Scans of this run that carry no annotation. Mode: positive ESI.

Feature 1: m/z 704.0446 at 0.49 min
<pre>
239.0988   4
602.0217   11
644.0116   100
645.0157   15
</pre>

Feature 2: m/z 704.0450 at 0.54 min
<pre>
602.0219   8
644.0109   100
645.0135   16
</pre>

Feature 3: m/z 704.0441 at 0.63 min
<pre>
602.0248   9
644.0096   100
645.0184   20
</pre>

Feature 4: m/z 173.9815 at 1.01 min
<pre>
84.9610   97
96.9972   18
99.0036   13
102.9711   15
106.9641   15
120.9797   14
122.0208   17
122.9488   15
124.9729   25
133.9789   54
134.9433   20
138.9612   36
139.0181   15
140.9589   22
142.9834   100
150.9558   19
152.9510   25
156.9635   94
157.9609   13
158.9673   43
170.9598   17
</pre>

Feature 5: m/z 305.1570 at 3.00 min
<pre>
245.8968   5
263.9052   21
269.9186   7
281.9146   8
305.1559   100
</pre>

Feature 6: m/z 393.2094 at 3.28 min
<pre>
58.9657   5
354.8803   7
368.8833   6
393.2091   100
</pre>

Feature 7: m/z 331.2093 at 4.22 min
<pre>
230.9319   5
269.9265   8
329.1930   32
331.2088   100
</pre>

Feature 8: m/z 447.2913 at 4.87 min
<pre>
262.9201   12
447.2931   100
</pre>

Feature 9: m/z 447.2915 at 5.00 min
<pre>
290.8953   4
359.8671   4
368.8800   4
430.8518   3
445.2750   61
447.2932   100
</pre>

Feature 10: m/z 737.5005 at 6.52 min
<pre>
737.4055   4
737.5052   100
</pre>

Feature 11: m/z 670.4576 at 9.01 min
<pre>
87.0468   4
117.0916   5
670.4540   100
</pre>

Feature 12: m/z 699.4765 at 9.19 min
<pre>
117.0896   10
699.4797   100
</pre>

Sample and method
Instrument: maXis
Run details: run type: blank; method: C18 reversed-phase UHPLC, positive mode, maXis Impact
Data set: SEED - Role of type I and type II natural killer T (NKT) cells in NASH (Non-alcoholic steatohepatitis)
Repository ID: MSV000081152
